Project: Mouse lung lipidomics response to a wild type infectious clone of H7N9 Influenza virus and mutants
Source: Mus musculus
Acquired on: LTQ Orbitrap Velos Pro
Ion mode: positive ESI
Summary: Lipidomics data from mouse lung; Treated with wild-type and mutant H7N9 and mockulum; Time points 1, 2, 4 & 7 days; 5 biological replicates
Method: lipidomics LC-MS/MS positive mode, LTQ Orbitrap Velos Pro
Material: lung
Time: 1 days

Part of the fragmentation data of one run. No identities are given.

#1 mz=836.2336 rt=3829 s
146.981 411
149.044 500
151.041 200
221.083 332
222.083 175
225.042 186
281.050 185
283.047 192
285.008 287
286.008 190
287.005 320
299.061 304
300.061 174
301.058 249
357.066 300
361.025 217
652.597 999
653.601 363

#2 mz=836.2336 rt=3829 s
268.962 34
281.017 67
282.036 39
282.999 75
355.086 175
356.057 176
357.052 325
358.069 126
359.067 82
431.119 45
505.157 45
506.163 38
507.204 36
651.608 96
652.663 41
776.652 999
777.663 481
819.323 27

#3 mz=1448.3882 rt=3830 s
120.083 346
200.782 378
217.232 358
243.179 344
337.100 404
396.238 370
437.332 360
526.405 355
535.468 360
646.219 433
826.331 455
943.488 353
963.685 388
1143.507 343
1157.787 784
1298.379 999
1406.903 359
1442.727 370

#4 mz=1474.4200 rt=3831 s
576.955 93
599.665 454
601.610 152
602.527 90
627.793 71
847.621 75
854.839 59
855.822 84
857.860 101
873.478 999
874.401 144
875.581 891
876.406 56
877.068 50
899.890 34
901.655 41
914.965 65
1182.080 72

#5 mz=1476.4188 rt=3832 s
599.631 91
600.589 291
601.598 416
602.691 399
627.693 108
811.686 66
847.524 90
848.574 72
849.686 52
857.940 52
873.646 500
874.755 852
875.558 767
876.613 948
877.520 999
1187.616 100
1290.559 52
1293.399 69

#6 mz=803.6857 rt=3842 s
184.010 999
185.031 220
186.015 46
661.707 29
662.750 287
679.670 32
744.734 23
747.299 71
748.385 42
759.580 106
760.600 106
784.803 138
785.797 229

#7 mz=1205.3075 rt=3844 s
281.134 313
318.366 254
326.897 294
341.046 523
343.139 423
429.279 329
445.210 245
447.245 322
505.426 247
854.773 197
941.125 217
1118.428 186
1144.020 467
1148.228 488
1160.626 235
1188.205 999
1189.187 379
1189.866 178

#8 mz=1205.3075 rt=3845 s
281.194 269
341.029 455
429.063 440
429.937 304
445.179 381
596.473 486
665.842 284
768.626 255
896.027 343
911.192 226
912.087 261
1015.320 545
1051.912 225
1144.976 229
1169.221 762
1183.193 252
1187.109 999
1188.199 419

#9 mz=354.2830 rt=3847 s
103.053 999
175.029 694
336.383 75
337.225 303

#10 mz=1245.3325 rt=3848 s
497.291 194
778.817 162
825.902 223
840.675 211
1000.602 192
1026.175 231
1028.804 999
1158.906 170
1161.670 173
1172.121 207
1186.403 172
1187.158 262
1188.966 212
1200.323 158
1210.164 201
1211.818 160
1228.003 553
1229.267 463

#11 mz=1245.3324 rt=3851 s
393.257 279
544.693 338
845.955 222
873.970 214
888.723 220
892.129 220
902.917 429
920.289 250
1037.241 268
1084.660 230
1087.173 227
1129.317 231
1146.024 283
1185.263 478
1186.190 278
1202.016 354
1227.120 999
1228.048 403

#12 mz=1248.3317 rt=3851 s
671.829 259
697.699 342
794.725 283
935.678 310
993.970 293
997.231 292
1018.351 298
1029.946 327
1030.760 298
1075.219 487
1092.238 338
1100.000 263
1151.162 303
1162.950 319
1163.669 388
1219.708 361
1230.266 638
1231.109 999

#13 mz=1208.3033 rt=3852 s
251.988 418
340.997 381
343.038 395
346.316 330
355.172 529
553.363 570
571.530 326
625.607 324
789.801 579
938.252 448
940.797 739
982.214 323
1092.013 521
1111.017 344
1148.481 999
1179.059 571
1190.067 877
1191.217 627

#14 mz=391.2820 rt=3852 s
113.097 309
148.983 859
166.975 186
261.036 218
279.134 999
279.921 24
373.301 99

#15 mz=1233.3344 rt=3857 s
341.033 345
355.054 383
445.173 387
641.456 653
734.679 392
765.862 462
882.829 381
987.238 393
1027.637 778
1086.985 349
1119.347 372
1127.074 345
1161.671 458
1172.905 553
1175.765 393
1188.228 416
1215.351 999
1216.797 573

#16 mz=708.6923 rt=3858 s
184.072 112
185.076 34
495.263 199
551.325 758
607.388 999
663.449 472

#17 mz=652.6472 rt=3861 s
297.239 39
311.318 52
589.509 57
607.449 84
634.676 999
635.567 110
652.653 964

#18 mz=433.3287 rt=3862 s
99.082 137
127.104 579
141.072 550
148.979 184
208.919 36
211.027 38
275.069 920
289.067 999
293.118 312
307.161 239
318.885 45
320.911 420
321.845 33
322.854 270
373.078 33
397.263 33
415.337 186
416.282 53

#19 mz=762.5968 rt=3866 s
183.984 999
184.969 35
577.550 130
607.517 38
621.680 57
638.694 27
663.469 340
717.728 32
744.707 41
745.778 25

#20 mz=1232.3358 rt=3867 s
428.979 334
772.690 207
812.534 218
825.912 249
829.650 222
836.820 220
911.367 341
917.472 240
941.121 211
944.629 243
971.928 208
1018.192 399
1100.117 209
1116.837 271
1172.189 999
1173.008 472
1214.259 821
1215.214 468

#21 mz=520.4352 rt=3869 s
390.285 26
421.288 21
457.212 46
459.690 21
460.467 22
461.513 27
475.375 999
476.282 29
501.545 71
502.508 260
503.418 175

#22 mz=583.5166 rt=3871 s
267.166 640
269.097 112
283.179 87
285.206 836
325.208 75
327.252 546
381.250 76
437.391 109
495.567 115
520.470 177
523.386 577
525.427 104
538.686 124
539.433 99
541.534 147
547.520 103
565.429 999
566.439 300

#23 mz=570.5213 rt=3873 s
297.273 98
311.226 124
371.253 80
407.459 94
438.349 50
439.324 52
482.282 54
489.488 104
507.404 292
510.517 189
511.226 67
512.425 61
525.476 179
534.360 48
535.533 99
552.538 488
553.439 999
561.308 70

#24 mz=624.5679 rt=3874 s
221.092 90
269.204 195
295.090 97
297.274 94
337.314 152
369.248 149
439.352 107
443.305 81
525.516 149
561.576 420
564.312 166
566.476 141
567.482 159
568.355 419
579.547 293
589.596 115
606.595 999
607.505 895

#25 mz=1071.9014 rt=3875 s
237.166 211
445.240 184
762.731 303
789.687 171
815.709 359
824.783 193
898.013 183
925.964 173
984.103 164
986.396 307
1008.980 226
1011.964 770
1013.646 447
1026.147 235
1036.148 236
1037.021 172
1053.435 876
1054.222 999

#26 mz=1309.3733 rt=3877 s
341.166 325
355.146 170
503.767 88
546.452 84
579.183 90
698.249 130
726.350 98
873.037 76
1018.216 373
1223.224 244
1237.065 205
1252.068 214
1260.420 108
1261.497 999
1274.331 214
1275.448 881
1292.322 318
1293.219 82

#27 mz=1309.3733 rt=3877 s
430.107 448
498.688 142
503.235 183
504.526 198
666.805 175
710.790 164
822.891 109
871.058 116
1165.991 159
1192.367 100
1221.958 179
1224.797 160
1249.332 228
1259.713 999
1260.469 885
1274.647 352
1291.498 589
1292.554 126

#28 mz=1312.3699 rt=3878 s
341.086 175
371.106 214
373.182 171
728.565 294
797.771 137
799.428 212
907.158 191
1050.073 138
1055.683 261
1084.370 220
1106.773 170
1136.716 132
1252.720 161
1262.485 267
1263.350 740
1277.577 217
1294.328 999
1295.075 420

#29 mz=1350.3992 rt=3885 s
534.717 260
635.507 301
640.710 69
790.668 129
888.687 83
1116.338 176
1136.275 60
1265.595 81
1269.076 151
1283.930 52
1285.751 124
1290.911 50
1306.065 97
1315.801 143
1319.219 104
1332.322 117
1333.664 137
1350.394 999

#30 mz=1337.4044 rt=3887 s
281.973 162
340.855 150
355.118 999
356.237 196
372.166 173
429.188 718
503.310 286
504.171 212
519.279 186
544.805 133
613.510 140
641.682 153
770.760 149
1147.226 136
1179.466 164
1260.366 664
1274.484 281
1319.348 276

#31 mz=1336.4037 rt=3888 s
281.092 412
295.336 167
341.073 507
355.128 828
429.146 749
503.235 999
519.401 242
577.601 197
840.028 305
866.807 212
971.001 189
1176.042 505
1196.881 350
1258.792 535
1259.407 316
1273.354 922
1274.339 190
1318.409 439

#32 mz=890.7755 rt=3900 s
549.648 190
563.543 265
575.649 88
576.574 79
577.603 116
589.565 742
590.590 104
591.591 350
617.594 279
619.622 111
705.754 93
707.762 162
827.895 111
831.715 999
845.878 363
855.929 82
872.792 176
873.872 186

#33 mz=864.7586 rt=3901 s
95.085 33
97.101 27
100.111 33
109.101 26
124.999 32
146.981 999
184.072 934
207.997 151
523.470 27
563.466 57
657.575 36
659.592 383
679.550 42
680.629 110
681.559 619
681.649 602
805.531 105
805.646 153

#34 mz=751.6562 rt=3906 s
341.186 67
364.270 66
365.367 58
390.303 57
461.468 85
481.321 73
555.480 125
593.556 168
608.601 113
611.539 303
627.735 468
649.607 999
667.598 275
677.564 179
695.593 247
706.568 289
733.651 551
734.541 50

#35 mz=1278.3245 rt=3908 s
326.984 331
341.100 234
355.124 999
356.376 322
371.253 347
429.168 772
430.231 312
445.214 412
446.169 377
651.252 194
694.447 191
799.079 199
837.718 238
877.993 239
956.037 228
1031.858 213
1041.201 209
1261.373 667

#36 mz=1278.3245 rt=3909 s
281.009 160
341.010 305
355.132 371
371.169 377
429.047 489
445.171 630
503.104 261
710.751 186
879.981 135
911.105 136
1016.187 226
1132.479 159
1216.126 218
1217.357 151
1218.298 179
1220.257 552
1260.146 999
1261.259 275

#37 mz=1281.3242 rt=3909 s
324.987 589
355.111 739
356.019 723
356.986 421
371.034 342
372.097 627
429.121 648
431.253 489
447.035 389
519.279 415
675.596 298
838.761 323
894.615 427
1184.934 573
1219.442 343
1222.020 374
1244.550 279
1263.270 999

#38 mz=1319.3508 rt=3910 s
495.678 460
711.296 391
812.767 574
818.909 486
881.904 302
1013.882 580
1020.466 327
1109.842 448
1141.106 333
1175.225 879
1233.467 864
1234.226 557
1237.408 314
1262.916 856
1276.636 600
1286.367 999
1302.439 607
1303.301 517

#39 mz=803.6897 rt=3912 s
183.987 999
184.949 144
185.990 36
576.610 36
662.679 218
759.636 54
760.617 53
784.779 93
785.789 208
786.683 112

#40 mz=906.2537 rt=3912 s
149.044 486
167.055 103
221.083 590
225.042 405
239.094 301
266.998 42
281.050 374
285.008 305
299.061 506
341.017 563
344.975 85
355.069 999
359.027 899
400.983 129
415.035 173
418.993 88
429.087 311
475.001 51

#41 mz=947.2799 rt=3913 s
370.228 330
577.368 220
591.619 218
615.574 253
620.583 186
625.538 226
647.702 269
649.662 192
663.799 340
665.612 298
685.805 231
687.745 234
713.206 470
793.704 214
862.879 208
883.919 817
928.983 999
930.039 328

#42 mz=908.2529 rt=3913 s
149.044 756
221.083 901
225.042 599
239.094 400
281.050 479
285.008 405
299.060 584
341.016 525
342.017 209
343.015 283
355.068 999
356.069 416
357.066 547
359.027 854
360.027 363
361.024 438
429.086 209
431.084 203

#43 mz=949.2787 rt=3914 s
337.283 600
440.177 323
504.513 300
549.945 492
592.545 300
599.834 513
656.565 337
664.845 425
832.480 407
838.721 340
860.833 378
865.067 999
885.833 428
889.658 413
904.007 338
930.941 723
931.818 700
933.525 445

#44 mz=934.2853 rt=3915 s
355.208 303
429.100 477
566.439 341
577.494 764
578.636 481
605.628 284
606.643 999
631.549 223
632.657 774
633.634 318
838.995 224
870.860 752
872.147 380
874.656 366
888.852 725
898.432 438
915.847 602
916.986 241

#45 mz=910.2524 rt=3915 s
149.044 893
221.083 657
223.080 444
225.042 589
239.093 392
281.049 312
299.061 413
301.057 417
341.017 379
342.017 374
343.014 582
355.068 674
356.069 537
357.067 999
359.028 599
360.027 477
361.025 821
431.084 344

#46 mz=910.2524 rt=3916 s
267.029 73
281.028 112
283.066 79
341.057 131
342.007 148
343.028 245
344.036 89
355.076 219
356.075 241
357.054 476
358.047 194
359.068 102
429.154 411
430.146 437
431.116 999
432.102 434
433.119 328
893.208 112

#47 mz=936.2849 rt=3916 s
285.058 157
303.859 188
305.961 171
429.144 260
430.156 156
580.548 288
606.763 374
607.608 223
634.575 538
652.632 158
653.572 143
654.712 176
679.647 204
730.820 146
774.225 271
847.749 150
917.675 683
918.825 999

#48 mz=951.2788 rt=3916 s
345.360 362
464.679 235
632.360 290
649.585 455
652.045 561
669.527 574
754.794 340
815.470 456
850.591 237
864.715 422
888.881 335
890.073 542
891.719 455
893.177 286
908.964 285
922.411 763
932.971 999
934.059 317

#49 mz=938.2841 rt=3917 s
206.064 111
305.924 697
306.974 200
639.560 187
653.585 285
654.589 116
655.648 146
656.706 198
760.695 117
776.823 129
819.803 128
837.031 78
877.618 134
878.681 395
879.654 169
901.771 192
919.789 999
920.695 540

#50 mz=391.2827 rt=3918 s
71.083 116
113.070 267
148.928 939
166.959 201
261.038 198
279.093 999
331.239 24
373.260 126

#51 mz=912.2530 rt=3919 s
149.044 908
151.041 391
221.083 699
223.080 550
225.042 500
227.038 443
287.005 385
301.058 567
343.014 590
355.068 393
356.069 402
357.066 999
358.067 629
359.062 630
360.029 389
361.025 953
362.025 538
363.022 536

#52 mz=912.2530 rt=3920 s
283.014 162
343.011 333
344.008 197
345.028 197
355.074 190
356.062 234
357.094 541
358.064 358
359.067 365
429.118 207
430.165 357
431.114 999
432.094 789
433.097 926
434.072 342
435.123 189
893.917 190
894.995 252

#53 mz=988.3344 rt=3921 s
617.645 296
633.746 270
663.870 280
754.777 283
827.869 275
828.944 390
837.811 274
855.016 249
904.570 269
907.904 301
924.955 373
927.064 476
929.822 584
931.653 238
953.811 370
971.074 999
972.042 723
979.799 404

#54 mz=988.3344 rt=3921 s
605.397 224
606.592 180
745.785 132
829.562 147
836.965 125
841.805 186
857.977 192
874.861 156
925.102 449
926.675 119
928.399 462
929.280 125
931.797 119
932.681 140
942.943 175
970.022 999
970.954 812
971.917 282

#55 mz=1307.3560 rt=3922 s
445.229 174
647.319 159
681.603 153
742.850 197
811.977 204
813.798 175
884.054 216
1001.960 196
1101.068 328
1158.471 282
1187.464 187
1193.985 160
1212.110 179
1225.471 174
1247.203 465
1274.426 165
1289.344 999
1290.016 341

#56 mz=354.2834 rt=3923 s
103.072 999
175.059 683
266.994 41
337.252 309

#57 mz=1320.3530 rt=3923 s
792.759 235
837.598 150
936.009 141
1022.063 250
1036.153 286
1036.977 142
1188.663 194
1204.349 132
1214.229 143
1224.024 133
1236.330 199
1251.413 173
1259.296 179
1260.482 141
1262.623 460
1292.189 241
1304.346 999
1305.127 439

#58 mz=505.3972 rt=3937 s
221.167 54
222.165 39
281.146 370
282.095 191
283.111 386
343.078 55
403.299 55
417.267 198
431.347 55
445.456 107
447.300 139
460.334 397
461.292 49
469.545 115
486.458 114
487.499 999
488.440 56
496.910 109

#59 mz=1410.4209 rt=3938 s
764.720 332
832.038 725
855.886 462
966.604 327
1026.320 276
1070.066 240
1136.342 286
1150.239 504
1192.212 323
1196.479 352
1252.514 490
1288.537 315
1322.188 378
1332.921 305
1360.390 696
1379.942 328
1392.110 999
1392.762 200

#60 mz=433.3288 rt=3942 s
99.124 155
127.032 526
141.037 642
148.964 214
210.916 34
275.088 932
289.102 999
293.107 297
307.164 290
318.869 45
320.892 327
321.961 36
322.876 292
345.130 38
373.324 32
388.307 39
415.353 173
416.303 74

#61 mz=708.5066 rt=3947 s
184.072 111
185.076 27
439.200 51
495.263 747
551.325 999
607.388 523
663.450 101

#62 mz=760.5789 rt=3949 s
184.010 999
185.008 22
280.989 26
364.254 36
369.306 25
392.300 113
393.271 21
503.141 21
504.338 26
505.135 38
575.632 24
619.666 196
700.713 21
741.812 48
742.755 126
743.665 40

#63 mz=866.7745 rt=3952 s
183.999 454
317.294 139
551.614 161
565.495 388
566.609 181
567.602 207
579.693 170
591.720 181
592.545 425
593.551 576
611.507 567
681.691 513
725.663 352
806.699 161
807.660 999
808.684 159
848.768 464
849.740 380

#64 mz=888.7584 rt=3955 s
573.553 62
575.594 390
577.663 72
589.578 772
591.557 288
601.575 263
603.582 128
615.569 473
617.564 386
703.690 124
828.786 70
829.699 251
830.852 107
843.963 68
853.944 456
870.343 80
871.119 397
871.906 999

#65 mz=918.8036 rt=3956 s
575.553 371
577.659 117
590.621 170
591.535 473
603.671 111
616.678 195
617.558 632
618.574 82
619.573 199
637.540 111
756.697 206
831.652 106
855.938 201
859.702 121
872.753 215
873.818 999
900.801 322
901.823 78

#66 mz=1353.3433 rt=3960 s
379.807 340
706.584 279
755.894 525
944.802 473
1008.176 334
1012.742 442
1076.057 228
1094.440 119
1108.364 517
1122.058 999
1168.066 403
1246.474 352
1280.259 583
1302.205 396
1336.165 450
1337.661 374

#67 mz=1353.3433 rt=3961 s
341.059 317
355.013 671
371.130 478
372.275 366
415.038 139
429.185 156
445.105 781
446.047 167
503.052 136
504.366 133
519.234 133
1030.990 130
1168.649 158
1211.655 173
1267.349 141
1306.821 129
1335.272 999
1336.331 182

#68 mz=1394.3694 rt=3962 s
790.478 247
844.873 724
847.530 274
969.062 312
1015.104 557
1024.229 199
1093.178 204
1139.193 917
1193.223 239
1216.021 144
1225.523 455
1281.164 795
1331.311 352
1349.236 999
1376.767 500

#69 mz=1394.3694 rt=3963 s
724.805 295
821.666 383
847.685 467
889.139 255
899.614 509
936.112 297
944.028 561
994.782 260
1093.878 276
1126.850 300
1204.404 290
1290.251 250
1334.516 487
1337.229 355
1364.596 416
1376.298 999
1377.142 571
1377.961 347

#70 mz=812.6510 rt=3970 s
184.076 129
185.046 27
197.110 121
208.091 68
390.417 32
605.690 55
627.687 999
628.600 40
629.606 42
671.723 26
714.696 50
725.709 26
752.633 72
753.714 285
777.816 85
793.922 35
794.912 68
795.774 386

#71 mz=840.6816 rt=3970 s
183.987 22
197.083 180
237.177 21
545.551 36
599.570 27
655.653 279
656.733 35
677.772 21
763.726 41
777.801 29
779.718 130
780.734 999
781.736 293
793.675 55
795.699 217
823.020 32
823.841 81

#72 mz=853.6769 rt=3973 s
120.966 61
159.814 50
162.955 84
164.007 109
183.147 46
184.072 999
185.075 108
194.031 45
206.106 42
466.426 43
549.424 44
670.607 107
690.644 124
712.625 145

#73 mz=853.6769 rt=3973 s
184.087 99
566.615 25
580.608 29
597.605 33
657.401 25
670.675 58
711.760 53
712.701 860
713.845 39
779.742 34
794.635 999
795.841 110
796.792 24
809.922 66
810.783 235
818.544 25
834.863 32
835.924 205

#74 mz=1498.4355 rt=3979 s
649.562 149
855.592 265
869.592 257
873.482 164
875.681 197
877.516 197
878.739 128
879.793 221
895.622 345
896.925 390
897.646 999
899.638 719
900.806 208
903.251 158
976.140 182
1103.922 158
1226.997 173
1400.287 194
